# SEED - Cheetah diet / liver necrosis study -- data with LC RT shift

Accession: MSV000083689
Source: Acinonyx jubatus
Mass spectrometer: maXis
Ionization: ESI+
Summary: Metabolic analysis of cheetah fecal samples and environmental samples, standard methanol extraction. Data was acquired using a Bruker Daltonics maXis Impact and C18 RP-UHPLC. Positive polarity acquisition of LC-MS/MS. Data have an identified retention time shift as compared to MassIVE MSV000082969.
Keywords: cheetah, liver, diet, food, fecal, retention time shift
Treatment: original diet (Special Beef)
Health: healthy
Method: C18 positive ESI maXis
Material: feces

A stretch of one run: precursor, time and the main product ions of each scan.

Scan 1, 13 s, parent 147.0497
ions = [(124.016, 4), (123.012, 7), (117.038, 3), (105.003, 25), (102.972, 9), (99.030, 4), (96.988, 11), (88.952, 5), (87.993, 6), (86.993, 42), (85.965, 4), (84.960, 100), (84.081, 3), (68.982, 39)]

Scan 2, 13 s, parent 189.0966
ions = [(147.049, 3), (145.034, 5), (141.101, 3), (135.051, 3), (127.023, 2), (123.014, 6), (117.041, 6), (107.001, 4), (106.004, 3), (105.003, 21), (102.970, 9), (99.029, 4), (96.988, 3), (88.990, 6), (88.953, 2), (87.994, 7), (86.992, 35), (84.960, 100), (84.081, 5), (70.980, 3), (69.983, 3), (68.982, 25)]

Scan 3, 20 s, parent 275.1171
ions = [(275.117, 16), (230.095, 5), (201.032, 3), (190.081, 5), (189.087, 8), (188.085, 100), (187.076, 40), (168.113, 3), (157.064, 2), (156.036, 1), (155.027, 3), (144.059, 7), (143.050, 14), (142.043, 8), (134.973, 1), (130.049, 2), (128.986, 2), (112.086, 2), (111.078, 2), (86.060, 4), (84.081, 3), (84.045, 2)]

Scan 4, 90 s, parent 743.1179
ions = [(644.015, 2), (624.032, 3), (623.032, 17), (622.281, 1), (622.028, 100), (540.011, 3), (499.032, 1), (323.107, 3), (123.098, 1), (122.096, 11), (122.054, 2), (106.070, 2), (105.069, 16)]

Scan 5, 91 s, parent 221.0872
ions = [(191.083, 8), (179.080, 8), (175.085, 12), (173.070, 15), (163.085, 10), (162.055, 11), (160.040, 15), (158.059, 44), (157.075, 23), (156.071, 9), (148.075, 19), (146.061, 10), (136.951, 9), (134.057, 10), (133.049, 12), (132.043, 51), (130.064, 47), (122.060, 100), (118.944, 14), (114.037, 16), (107.048, 15), (84.959, 16)]

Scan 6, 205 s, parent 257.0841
ions = [(217.059, 45), (191.081, 12), (189.064, 22), (180.063, 13), (179.079, 13), (175.118, 15), (174.053, 10), (173.068, 17), (162.053, 20), (161.069, 18), (160.041, 38), (146.059, 17), (134.059, 43), (133.027, 26), (123.062, 10), (122.059, 100), (119.049, 7), (114.036, 58), (107.048, 21), (87.026, 17), (86.095, 15), (85.028, 9)]

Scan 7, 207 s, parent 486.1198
ions = [(351.081, 5), (350.086, 12), (349.082, 48), (332.060, 5), (331.072, 8), (309.052, 6), (303.078, 6), (255.040, 17), (243.111, 3), (243.041, 9), (231.099, 4), (217.059, 15), (189.065, 3), (187.051, 6), (162.051, 10), (161.045, 11), (160.041, 100), (134.058, 6), (129.102, 3), (114.036, 32), (107.048, 9), (86.096, 4)]

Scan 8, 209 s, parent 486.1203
ions = [(350.085, 7), (349.083, 40), (332.074, 5), (331.075, 7), (309.049, 7), (303.076, 5), (255.041, 15), (243.133, 6), (243.043, 8), (217.058, 17), (189.067, 6), (162.053, 13), (160.041, 100), (155.082, 5), (143.081, 5), (136.073, 7), (134.057, 5), (129.100, 17), (115.039, 6), (114.036, 29), (110.070, 5), (86.095, 14)]

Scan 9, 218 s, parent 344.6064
ions = [(313.139, 18), (298.118, 10), (196.028, 8), (187.143, 10), (184.059, 5), (183.067, 13), (182.061, 100), (181.051, 6), (177.052, 5), (168.100, 7), (166.066, 6), (165.065, 51), (151.097, 36), (150.090, 48), (150.041, 12), (136.074, 49), (121.084, 5), (120.079, 34), (110.069, 5), (93.067, 5), (86.095, 7), (74.060, 5)]

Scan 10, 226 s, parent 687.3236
ions = [(393.164, 7), (392.159, 28), (294.097, 13), (293.094, 100), (288.135, 11), (276.067, 10), (268.118, 8), (267.114, 26), (261.121, 13), (245.077, 7), (234.111, 19), (231.168, 14), (211.143, 10), (206.116, 25), (201.069, 6), (189.067, 16), (162.053, 8), (159.057, 32), (136.074, 7), (129.102, 7), (104.051, 26), (86.096, 8)]

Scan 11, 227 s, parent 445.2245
ions = [(403.235, 3), (402.237, 7), (401.233, 21), (343.164, 2), (342.161, 6), (220.131, 5), (218.141, 4), (217.140, 17), (216.137, 100), (202.121, 11), (201.114, 11), (188.106, 12), (187.143, 2), (187.093, 2), (186.089, 4), (185.095, 31), (184.089, 50), (159.103, 2), (126.024, 4), (120.081, 4), (113.106, 2), (86.096, 4)]

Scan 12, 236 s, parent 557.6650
ions = [(383.057, 7), (350.086, 11), (349.084, 32), (324.107, 8), (323.104, 30), (311.103, 16), (275.066, 14), (255.040, 6), (235.106, 7), (217.060, 17), (201.122, 7), (189.067, 39), (187.054, 6), (174.058, 11), (171.148, 8), (160.041, 100), (134.059, 6), (129.100, 7), (122.059, 17), (120.079, 8), (114.036, 22), (86.096, 11)]

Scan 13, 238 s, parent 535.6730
ions = [(349.085, 5), (323.104, 6), (311.108, 4), (311.013, 3), (286.076, 10), (285.074, 100), (270.050, 4), (255.064, 7), (217.056, 3), (201.121, 10), (189.068, 4), (183.148, 10), (178.056, 5), (177.052, 39), (160.041, 20), (159.091, 4), (145.027, 11), (129.101, 7), (122.059, 5), (120.081, 3), (110.070, 4), (86.097, 5)]

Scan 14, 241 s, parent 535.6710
ions = [(533.270, 18), (374.122, 10), (359.044, 10), (350.084, 9), (349.081, 63), (323.104, 38), (311.101, 11), (276.071, 8), (255.047, 15), (217.061, 24), (207.077, 10), (189.067, 24), (177.054, 16), (174.058, 16), (162.041, 11), (161.048, 9), (160.042, 100), (156.076, 11), (122.060, 22), (120.079, 14), (114.037, 27), (110.070, 10)]

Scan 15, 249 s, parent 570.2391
ions = [(570.239, 100), (552.231, 9), (516.214, 5), (505.177, 20), (498.202, 4), (487.163, 7), (297.216, 3), (297.149, 3), (283.135, 3), (228.132, 5), (221.121, 3), (215.137, 7), (201.119, 3), (189.091, 3), (189.068, 3), (186.078, 3), (181.048, 5), (177.101, 3), (177.055, 3), (173.127, 3), (167.070, 5), (159.088, 6)]

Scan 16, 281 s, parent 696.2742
ions = [(696.271, 100), (680.304, 2), (576.226, 1), (557.104, 1), (536.224, 3), (535.223, 6), (534.220, 19), (520.242, 1), (519.249, 1), (518.253, 5), (516.211, 2), (500.244, 1), (497.080, 3), (446.224, 1), (441.089, 1), (437.218, 1), (423.080, 3), (299.136, 1), (187.059, 1), (148.003, 1), (127.038, 1), (109.027, 1)]

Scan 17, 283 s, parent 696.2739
ions = [(696.271, 100), (694.245, 2), (557.099, 3), (535.222, 10), (534.218, 30), (523.124, 3), (518.251, 7), (497.081, 14), (446.726, 3), (446.224, 8), (441.087, 6), (437.716, 3), (437.223, 7), (423.080, 14), (363.054, 3), (187.060, 9), (169.050, 3), (148.002, 2), (145.049, 2), (127.038, 6), (109.028, 6), (97.028, 2)]

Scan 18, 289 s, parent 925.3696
ions = [(923.015, 7), (922.009, 22), (763.313, 3), (745.310, 3), (602.262, 3), (601.265, 8), (552.226, 3), (481.280, 3), (480.271, 3), (478.259, 2), (464.276, 2), (462.192, 12), (461.191, 45), (447.172, 6), (304.135, 3), (303.135, 19), (301.151, 5), (300.141, 26), (299.138, 100), (286.128, 3), (285.123, 11), (271.060, 4)]

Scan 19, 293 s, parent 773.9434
ions = [(516.298, 4), (500.287, 1), (499.291, 4), (498.288, 12), (482.279, 2), (481.281, 8), (480.277, 26), (465.267, 2), (464.269, 9), (463.270, 30), (462.267, 100), (352.158, 1), (338.255, 7), (337.253, 25), (320.245, 2), (319.242, 6), (227.178, 1), (227.143, 3), (213.163, 2), (209.133, 2), (208.063, 3), (126.021, 4)]

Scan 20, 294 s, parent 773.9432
ions = [(517.299, 1), (516.297, 3), (500.290, 1), (499.291, 4), (498.287, 12), (482.281, 2), (481.280, 8), (480.277, 25), (465.271, 2), (464.268, 9), (463.270, 30), (462.267, 100), (338.256, 8), (337.252, 26), (320.245, 2), (319.241, 6), (227.178, 1), (227.142, 3), (213.164, 1), (209.132, 2), (208.063, 3), (126.022, 4)]

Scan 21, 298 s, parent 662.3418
ions = [(482.280, 2), (481.280, 6), (480.277, 21), (465.268, 2), (464.269, 7), (463.270, 31), (462.266, 100), (420.220, 1), (410.236, 1), (355.262, 4), (338.255, 5), (337.252, 18), (320.245, 1), (319.243, 4), (274.109, 1), (241.195, 3), (231.174, 1), (227.178, 3), (213.163, 3), (208.063, 6), (199.148, 1), (126.021, 8)]

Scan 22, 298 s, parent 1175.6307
ions = [(1014.588, 3), (1013.594, 3), (704.312, 2), (699.288, 1), (698.282, 5), (683.327, 2), (682.327, 5), (661.340, 2), (660.341, 4), (516.294, 4), (500.286, 4), (499.291, 15), (498.287, 59), (482.283, 5), (481.281, 14), (480.278, 53), (465.267, 2), (464.268, 10), (463.273, 25), (462.267, 100), (423.368, 2), (337.251, 5)]

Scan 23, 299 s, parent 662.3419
ions = [(481.279, 7), (480.277, 20), (465.270, 2), (464.269, 9), (463.269, 26), (462.266, 100), (420.221, 1), (355.263, 4), (338.257, 6), (337.252, 20), (320.245, 1), (319.240, 6), (295.207, 1), (288.130, 1), (241.195, 3), (227.179, 5), (213.163, 3), (208.062, 5), (201.161, 2), (199.149, 1), (185.132, 2), (126.020, 9)]

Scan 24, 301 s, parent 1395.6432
ions = [(615.389, 8), (597.382, 7), (458.370, 10), (457.365, 27), (440.361, 13), (439.357, 41), (422.348, 9), (421.346, 24), (421.136, 11), (290.095, 7), (289.091, 48), (241.071, 6), (230.071, 6), (229.069, 39), (211.060, 6), (170.053, 7), (169.049, 100), (163.059, 16), (145.049, 5), (141.017, 7), (127.038, 15), (109.028, 37)]

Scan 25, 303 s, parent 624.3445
ions = [(622.028, 100), (558.016, 4), (541.008, 2), (540.006, 12), (477.990, 5), (475.992, 2), (455.988, 3), (415.970, 2), (413.977, 1), (393.970, 3), (351.961, 1), (331.954, 1)]

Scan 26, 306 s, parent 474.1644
ions = [(385.101, 11), (367.094, 16), (361.107, 25), (357.116, 13), (356.092, 12), (355.095, 52), (344.099, 17), (343.099, 44), (341.150, 16), (339.097, 10), (338.089, 14), (337.086, 46), (325.086, 39), (307.075, 33), (303.109, 10), (300.140, 22), (299.138, 100), (291.104, 10), (287.138, 21), (261.095, 17), (241.132, 28), (97.026, 11)]

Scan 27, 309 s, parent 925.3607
ions = [(923.353, 2), (923.008, 1), (922.006, 4), (762.306, 2), (761.302, 2), (637.221, 1), (585.269, 4), (477.175, 4), (476.174, 26), (475.171, 91), (463.195, 2), (462.194, 10), (461.191, 38), (457.160, 2), (444.183, 2), (443.182, 6), (437.342, 2), (301.147, 3), (300.142, 19), (299.138, 100), (287.139, 2), (241.131, 1)]

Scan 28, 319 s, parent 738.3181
ions = [(738.321, 100), (736.300, 2), (722.351, 3), (618.275, 2), (578.270, 2), (577.266, 7), (576.269, 21), (562.304, 2), (560.300, 10), (558.248, 5), (542.279, 4), (538.251, 3), (169.050, 2), (148.005, 4), (127.035, 2)]

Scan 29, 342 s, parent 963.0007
ions = [(508.136, 35), (507.127, 100), (461.193, 43), (445.138, 28), (441.370, 33), (423.366, 68)]

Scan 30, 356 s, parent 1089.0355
ions = [(982.474, 15), (981.471, 25), (964.472, 17), (963.464, 48), (871.458, 12), (541.114, 15), (508.137, 23), (507.130, 98), (482.741, 11), (482.233, 11), (424.366, 29), (423.361, 68), (405.352, 24), (331.104, 11), (217.194, 11), (203.179, 13), (147.064, 17), (145.050, 100), (129.054, 24), (127.039, 49), (101.023, 20), (85.028, 27)]

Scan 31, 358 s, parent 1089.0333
ions = [(982.491, 15), (981.478, 13), (964.463, 10), (963.469, 12), (945.491, 9), (871.962, 9), (724.807, 9), (541.102, 10), (508.142, 15), (507.132, 100), (489.124, 10), (482.244, 9), (445.129, 16), (424.373, 13), (423.362, 46), (405.349, 22), (217.194, 13), (147.066, 11), (145.049, 50), (129.052, 9), (127.037, 18), (85.027, 17)]

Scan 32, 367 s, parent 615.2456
ions = [(615.241, 40), (597.230, 5), (558.173, 9), (557.165, 18), (453.170, 11), (329.120, 5), (327.138, 4), (325.121, 7), (317.112, 5), (301.118, 12), (300.143, 23), (299.140, 100), (299.104, 18), (297.127, 11), (287.098, 4), (283.107, 14), (271.106, 5), (255.115, 10), (251.116, 5), (240.085, 5), (239.087, 4), (237.104, 7)]

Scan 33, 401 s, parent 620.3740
ions = [(559.019, 6), (558.017, 32), (541.011, 16), (540.005, 100), (477.991, 37), (475.993, 25), (457.983, 7), (455.988, 17), (415.972, 12), (413.980, 16), (395.965, 7), (393.971, 20), (391.968, 5), (351.959, 8), (331.955, 16), (323.105, 5), (292.930, 5), (291.941, 5), (289.944, 8), (174.057, 10), (165.089, 9), (122.061, 5)]

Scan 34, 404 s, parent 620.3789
ions = [(602.017, 4), (559.025, 4), (558.016, 34), (541.011, 12), (540.007, 100), (478.988, 5), (477.990, 39), (475.996, 26), (457.984, 5), (455.989, 19), (415.975, 13), (413.977, 16), (393.972, 22), (353.955, 6), (351.964, 7), (333.951, 5), (331.956, 11), (290.927, 5), (289.940, 5), (245.937, 4), (125.992, 5), (122.059, 7)]

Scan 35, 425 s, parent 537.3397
ions = [(537.341, 100), (408.217, 12), (121.103, 4)]

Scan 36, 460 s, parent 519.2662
ions = [(519.263, 100), (517.377, 14), (433.161, 5)]

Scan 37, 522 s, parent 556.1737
ions = [(553.636, 13), (371.099, 10), (357.075, 8), (356.069, 31), (355.069, 100), (311.301, 11), (308.159, 9), (300.063, 17), (299.062, 51), (297.084, 13), (287.004, 9), (286.010, 10), (285.009, 51), (282.052, 11), (281.051, 39), (266.998, 22), (253.142, 9), (226.047, 8), (225.045, 65), (224.064, 16), (223.064, 91), (207.033, 18)]

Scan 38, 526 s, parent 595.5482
ions = [(595.550, 100), (579.537, 3), (578.534, 13), (577.534, 22), (343.273, 3), (331.308, 5), (325.257, 8), (313.290, 5), (310.317, 4), (247.239, 4), (196.865, 3), (184.890, 5), (177.086, 3), (147.083, 4), (135.082, 3), (132.092, 4), (121.100, 4), (97.045, 3)]

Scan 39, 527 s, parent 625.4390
ions = [(623.032, 24), (622.029, 100), (558.017, 4), (541.010, 3), (540.005, 15), (478.995, 1), (477.990, 4), (475.994, 4), (455.991, 3), (415.969, 2), (413.976, 3), (412.348, 2), (411.340, 5), (393.974, 3), (351.957, 1), (331.952, 1), (289.941, 1), (125.992, 2)]

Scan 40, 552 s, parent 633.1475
ions = [(633.148, 100), (631.454, 4), (357.066, 11), (355.071, 6), (343.018, 4), (299.065, 6), (296.160, 3), (285.007, 6), (283.051, 5), (282.052, 5), (281.056, 5), (237.110, 4), (225.045, 6), (209.077, 4), (197.081, 4), (184.887, 4), (151.039, 4), (123.041, 4)]

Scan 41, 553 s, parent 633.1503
ions = [(633.149, 100), (371.098, 2), (360.028, 2), (359.058, 2), (359.024, 2), (358.068, 5), (357.068, 6), (356.069, 5), (355.069, 6), (301.055, 2), (300.065, 3), (299.065, 3), (287.007, 3), (285.006, 3), (283.052, 2), (281.054, 2), (268.997, 2), (266.996, 2), (225.041, 3), (224.064, 3), (223.061, 3), (197.076, 2)]

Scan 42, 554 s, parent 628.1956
ions = [(429.084, 10), (373.079, 6), (371.101, 12), (360.031, 6), (359.029, 17), (357.067, 19), (356.068, 36), (355.070, 100), (341.018, 15), (300.063, 15), (299.061, 33), (286.014, 10), (285.008, 32), (282.053, 10), (281.052, 17), (266.998, 22), (225.045, 17), (224.064, 7), (223.063, 48), (209.084, 6), (197.076, 8), (167.056, 7)]

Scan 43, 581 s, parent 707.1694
ions = [(707.169, 100), (431.090, 1), (430.095, 1), (372.101, 2), (362.025, 1), (361.029, 2), (360.035, 2), (358.066, 2), (357.068, 5), (356.072, 2), (355.074, 3), (341.003, 1), (301.061, 2), (299.062, 3), (287.009, 1), (286.005, 2), (285.012, 2), (225.058, 2), (224.065, 1), (223.063, 3), (167.060, 1), (73.048, 2)]

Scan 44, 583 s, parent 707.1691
ions = [(707.170, 100), (431.091, 1), (372.101, 2), (360.033, 2), (359.022, 3), (358.075, 2), (357.069, 4), (356.070, 4), (355.072, 2), (342.014, 1), (301.062, 2), (300.066, 2), (299.064, 2), (287.006, 1), (285.013, 4), (282.048, 1), (268.003, 1), (225.040, 1), (224.063, 2), (223.064, 1), (190.901, 1), (184.889, 2)]

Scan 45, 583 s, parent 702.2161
ions = [(445.117, 11), (430.086, 9), (429.093, 21), (372.109, 15), (371.104, 17), (361.031, 8), (360.032, 12), (359.028, 33), (358.074, 8), (357.066, 15), (356.069, 41), (355.068, 100), (341.013, 15), (301.060, 7), (300.067, 15), (299.061, 31), (285.009, 32), (281.048, 23), (267.000, 15), (225.043, 16), (223.064, 27), (167.054, 9)]

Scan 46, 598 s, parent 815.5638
ions = [(815.563, 100), (782.824, 6), (505.331, 6)]

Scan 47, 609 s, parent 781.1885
ions = [(781.189, 100), (431.090, 5), (430.092, 4), (373.097, 3), (372.100, 3), (371.101, 5), (361.026, 6), (359.029, 5), (358.068, 4), (357.068, 12), (356.070, 9), (355.069, 13), (341.018, 3), (301.057, 4), (299.062, 8), (286.011, 4), (285.010, 5), (283.046, 3), (281.049, 4), (225.043, 4), (224.064, 3), (223.066, 5)]

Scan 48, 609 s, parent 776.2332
ions = [(445.121, 10), (429.090, 27), (372.102, 16), (371.101, 35), (361.028, 11), (360.031, 10), (359.028, 30), (357.068, 33), (356.070, 37), (355.070, 100), (341.019, 18), (300.064, 10), (299.062, 43), (297.084, 10), (285.010, 18), (282.055, 8), (281.051, 19), (266.999, 10), (225.045, 9), (223.064, 30), (149.045, 13), (73.048, 9)]

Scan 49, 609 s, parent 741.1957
ions = [(503.107, 15), (429.089, 22), (417.030, 15), (416.037, 20), (415.034, 63), (360.030, 36), (359.031, 66), (355.071, 35), (344.975, 18), (341.021, 39), (300.061, 40), (299.062, 100), (283.048, 15), (282.050, 14), (281.052, 78), (240.097, 16), (239.095, 34), (225.042, 27), (167.056, 23), (150.045, 15), (149.044, 49), (147.066, 48)]

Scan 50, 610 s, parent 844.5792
ions = [(844.581, 100), (785.193, 6), (784.178, 4), (783.172, 6), (781.187, 3), (137.058, 5)]

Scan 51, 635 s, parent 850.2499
ions = [(446.118, 6), (445.120, 10), (430.091, 10), (429.088, 24), (373.096, 7), (372.103, 15), (371.102, 38), (361.023, 6), (360.030, 9), (359.029, 27), (357.067, 25), (356.070, 24), (355.069, 100), (341.019, 19), (300.065, 8), (299.062, 31), (297.079, 9), (285.010, 11), (281.051, 16), (266.998, 7), (225.044, 8), (223.063, 20)]

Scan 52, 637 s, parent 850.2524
ions = [(445.116, 11), (431.087, 7), (429.090, 22), (373.096, 9), (372.105, 8), (371.102, 33), (360.032, 12), (359.029, 28), (358.070, 9), (357.067, 11), (356.070, 33), (355.070, 100), (341.020, 14), (300.066, 10), (299.061, 37), (286.009, 9), (285.011, 25), (282.053, 6), (281.052, 20), (224.065, 6), (223.063, 14), (149.045, 10)]

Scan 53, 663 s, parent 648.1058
ions = [(648.103, 100), (645.462, 3), (421.220, 3), (289.185, 3), (269.139, 4), (251.118, 3), (237.105, 5), (223.090, 4), (209.079, 5), (197.078, 4), (191.064, 3), (123.039, 5)]

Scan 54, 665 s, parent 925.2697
ions = [(922.008, 16), (445.118, 12), (431.086, 13), (430.086, 15), (429.089, 31), (415.035, 6), (373.097, 10), (372.099, 13), (371.100, 30), (360.028, 8), (359.026, 21), (357.068, 16), (356.071, 28), (355.070, 100), (341.020, 12), (300.062, 9), (299.062, 16), (297.079, 8), (285.009, 12), (281.048, 12), (225.045, 5), (223.063, 13)]

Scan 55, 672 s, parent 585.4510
ions = [(585.448, 100), (583.381, 13), (583.335, 7), (582.367, 9), (415.280, 6), (325.158, 6), (307.122, 6), (253.107, 6), (251.093, 7), (209.079, 11), (192.072, 6), (190.901, 10), (123.040, 10), (117.959, 6)]

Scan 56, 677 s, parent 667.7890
ions = [(667.788, 100), (665.427, 5), (438.789, 4), (380.250, 3), (351.178, 4), (323.145, 5), (283.114, 4), (209.081, 5), (195.098, 4), (193.082, 4), (179.073, 3), (123.041, 7)]

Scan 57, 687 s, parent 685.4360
ions = [(685.435, 100)]

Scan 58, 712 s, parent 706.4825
ions = [(706.484, 100), (704.690, 3), (703.476, 4), (335.146, 3), (293.123, 3), (175.031, 3), (158.964, 6), (123.039, 7)]

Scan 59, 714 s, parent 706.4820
ions = [(706.485, 100), (703.453, 2), (505.331, 2), (409.766, 2), (295.153, 3), (251.125, 2), (225.076, 2), (175.035, 2), (123.041, 2)]

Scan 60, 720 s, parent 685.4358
ions = [(685.430, 100), (683.440, 11), (471.232, 7), (295.156, 5), (295.117, 5), (271.113, 5), (226.953, 9), (205.083, 5), (197.081, 6), (181.085, 13), (158.968, 7), (123.043, 9)]

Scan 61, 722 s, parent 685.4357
ions = [(685.436, 100), (683.621, 4), (683.422, 6), (397.191, 5), (367.173, 5), (237.109, 6), (216.922, 4), (209.078, 5), (203.067, 4), (197.077, 5), (184.889, 4), (158.964, 5)]

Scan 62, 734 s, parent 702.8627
ions = [(430.906, 5), (362.926, 15), (294.940, 5), (291.899, 7), (280.898, 7), (236.903, 5), (227.954, 6), (226.951, 100), (158.963, 33), (90.977, 17)]
